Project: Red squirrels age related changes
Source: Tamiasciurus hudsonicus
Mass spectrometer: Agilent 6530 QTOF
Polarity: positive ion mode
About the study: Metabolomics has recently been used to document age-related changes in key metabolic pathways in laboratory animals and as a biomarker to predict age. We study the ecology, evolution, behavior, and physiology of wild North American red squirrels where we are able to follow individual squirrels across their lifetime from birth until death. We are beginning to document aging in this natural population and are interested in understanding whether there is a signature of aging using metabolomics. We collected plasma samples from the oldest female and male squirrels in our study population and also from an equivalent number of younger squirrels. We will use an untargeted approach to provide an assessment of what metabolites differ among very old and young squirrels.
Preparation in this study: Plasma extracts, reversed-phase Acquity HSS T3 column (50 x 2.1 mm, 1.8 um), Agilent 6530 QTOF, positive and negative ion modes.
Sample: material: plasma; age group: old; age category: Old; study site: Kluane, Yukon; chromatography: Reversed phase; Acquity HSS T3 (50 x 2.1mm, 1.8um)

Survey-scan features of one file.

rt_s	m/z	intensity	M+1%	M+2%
1392	185.150	3.7e3	-	-
1392	171.136	3.4e3	-	-
1392	575.494	3.2e3	-	-
1392	603.295	2.8e3	44	-
1393	397.272	1.9e4	-	-
1393	503.371	2.9e3	-	-
1394	501.356	1.7e4	31	-
1394	613.445	9.4e3	43	-
1394	380.225	7.5e3	-	-
1394	861.578	5.5e3	-	-
1394	617.475	5.4e3	-	-
1394	679.538	4.8e3	-	-
1394	882.582	4.7e3	-	-
1394	703.547	4.1e3	-	-
1394	844.570	3.1e3	-	-
1394	859.588	3.1e3	-	-
1394	619.301	3.0e3	-	-
1394	382.226	1.8e4	24	41
1394	862.559	1.4e4	51	-
1394	607.496	1.4e4	45	-
1394	864.573	1.0e4	49	-
1394	878.553	9.4e3	57	-
1394	824.554	8.5e3	51	35
1394	182.630	7.2e3	-	-
1394	444.255	7.1e3	-	-
1394	585.385	6.9e3	-	-
1394	546.357	6.9e3	-	-
1394	309.243	6.7e3	58	-
1394	880.567	6.0e3	60	-
1394	931.723	5.9e3	66	-
1394	366.229	5.6e3	-	-
1394	369.232	5.5e3	-	-
1394	439.278	5.5e3	-	-
1394	907.753	4.9e3	-	-
1394	835.548	4.8e3	-	-
1394	434.212	4.5e3	-	-
1394	846.568	4.5e3	-	-
1394	467.206	4.2e3	-	-
1394	479.371	3.9e3	-	-
1394	329.242	3.8e3	-	-
1394	808.564	3.7e3	56	-
1394	886.569	3.5e3	-	-
1394	411.246	3.4e3	-	-
1394	477.359	3.2e3	-	-
1394	448.275	3.1e3	-	-
1394	780.541	2.9e3	-	-
1394	823.564	2.9e3	-	-
1395	544.434	5.6e3	-	-
1395	896.588	4.6e3	88	-
1395	399.255	4.1e3	-	-
1395	899.706	3.3e3	-	-
1395	483.344	1.0e4	46	-
1395	792.523	5.4e3	73	-
1395	375.296	3.2e3	-	-
1395	882.746	2.9e3	-	-
1396	815.567	1.1e4	-	-
1396	391.319	5.2e3	-	-
1396	375.290	3.7e3	-	-
1396	483.348	1.4e4	35	-
1396	435.348	7.4e3	-	-
1396	756.552	4.8e3	69	57
1396	569.387	4.1e3	-	-
1396	406.758	3.7e3	-	-
1396	461.363	3.6e3	-	-
1396	283.266	3.5e3	-	-
1397	345.280	1.2e4	-	-
1397	853.723	4.9e3	-	-
1397	909.766	3.9e3	66	-
1398	675.676	1.1e4	46	-
1398	687.555	7.3e3	47	-
1398	817.584	3.7e3	-	-
1398	383.398	2.9e3	-	-
1398	905.753	1.1e4	53	-
1398	538.389	5.3e3	-	-
1398	433.322	4.1e3	-	-
1398	647.507	4.1e3	-	-
1398	704.557	3.5e3	-	-
1399	408.243	1.8e4	29	41
1399	602.418	1.5e4	-	-
1399	349.243	1.4e4	24	-
1399	392.240	7.8e3	-	-
1399	611.429	7.2e3	41	-
1399	603.405	6.5e3	-	-
1399	409.327	5.7e3	-	-
1399	925.742	4.2e3	76	68
1399	451.340	4.0e3	-	-
1399	929.745	3.5e3	-	-
1399	355.260	3.2e3	-	-
1399	822.563	1.0e4	51	-
1399	820.574	7.6e3	-	-
1399	849.693	7.5e3	-	-
1399	931.742	6.1e3	-	-
1399	630.375	5.5e3	-	-
1399	870.748	3.5e3	-	-
1399	899.726	3.5e3	-	-
1399	520.362	3.4e3	-	-
1399	782.563	2.9e3	53	-
1400	401.342	1.4e4	33	-
1400	423.321	8.7e3	34	-
1400	907.762	6.8e3	-	-
1400	519.368	6.4e3	-	-
1400	801.585	6.0e3	-	-
1400	553.407	5.7e3	-	-
1400	673.569	5.5e3	-	-
1400	802.572	4.7e3	48	-
1400	801.580	6.7e3	-	-
1400	428.771	4.4e3	52	-
1400	752.506	2.9e3	-	-
1401	362.306	1.6e4	-	-
1401	192.116	6.7e3	34	-
1401	730.481	4.7e3	73	-
1401	313.254	3.1e3	-	-
1401	794.533	8.4e3	47	-
1401	708.464	7.4e3	68	-
1401	628.431	4.9e3	-	-
1401	564.404	2.9e3	-	-
1402	686.450	9.7e3	71	-
1402	770.536	5.0e3	58	-
1402	340.252	4.8e3	44	-
1402	421.326	4.0e3	-	-
1402	405.752	3.7e3	-	-
1402	683.970	3.2e3	87	-
1402	664.436	1.2e4	70	-
1402	289.253	8.0e3	-	-
1402	774.555	7.3e3	-	-
1402	427.764	6.3e3	57	-
1402	661.956	4.5e3	78	-
1403	642.424	1.6e4	68	-
1403	315.245	6.1e3	54	-
1403	639.944	4.4e3	91	-
1403	854.562	3.3e3	61	-
1403	337.264	3.1e3	-	-
1403	620.413	1.8e4	67	-
1403	271.262	1.2e4	20	-
1403	517.340	5.7e3	40	-
1403	617.932	5.4e3	72	-
1403	459.348	4.6e3	32	-
1403	293.244	4.5e3	-	-
1403	469.344	2.9e3	-	-
1404	598.400	1.8e4	67	-
1404	290.238	1.3e4	-	-
1404	196.136	7.2e3	24	-
1404	310.751	5.6e3	-	-
1404	595.920	5.1e3	83	-
1404	813.553	4.5e3	-	-
1404	577.397	4.2e3	-	-
1404	674.533	3.7e3	-	-
1404	425.363	3.4e3	-	-
1404	796.549	1.6e4	49	-
1404	576.388	1.6e4	64	-
1404	776.580	5.0e3	-	-
1404	573.906	5.0e3	73	-
1404	789.600	3.0e3	59	-
1405	554.375	1.3e4	62	-
1405	551.891	3.7e3	92	-
1405	788.575	3.0e3	-	-
1405	532.361	1.1e4	62	-
1405	719.563	6.8e3	47	-
1405	780.554	4.6e3	55	-
1405	529.880	4.1e3	61	-
1405	997.701	4.0e3	67	-
1405	703.552	3.8e3	53	-
1406	510.347	1.2e4	60	-
1406	507.865	3.9e3	75	-
1406	585.376	3.3e3	-	-
1406	488.335	1.1e4	-	-
1406	820.555	6.1e3	-	-
1406	953.687	4.9e3	63	-
1406	440.773	3.5e3	-	-
1407	864.578	9.6e3	-	-
1407	466.323	8.8e3	49	-
1407	447.347	7.8e3	31	-
1407	517.355	5.5e3	41	-
1407	865.613	8.6e3	69	31
1407	444.308	5.9e3	-	-
1407	673.568	5.6e3	-	-
1407	909.704	5.0e3	-	-
1407	925.748	4.5e3	67	69
1407	899.725	3.9e3	-	-
1407	147.954	3.5e3	-	-
1407	687.560	3.3e3	-	-
1407	872.765	2.9e3	-	-
1407	464.366	2.9e3	-	-
1408	821.584	8.3e3	-	-
1408	419.317	4.8e3	-	-
1408	571.400	3.3e3	-	-
1409	661.529	8.4e3	43	-
1409	777.574	8.2e3	-	-
1409	844.599	6.9e3	53	44
1409	632.468	5.4e3	43	-
1409	823.577	5.1e3	-	-
1409	742.506	1.1e4	50	-
1409	733.545	7.2e3	70	21
1409	393.310	4.8e3	-	-
1409	778.568	3.8e3	49	-
1409	803.595	3.3e3	-	-
1410	319.260	8.3e3	-	-
1410	691.536	6.3e3	43	17
1410	265.252	3.7e3	-	-
1410	819.586	3.1e3	-	-
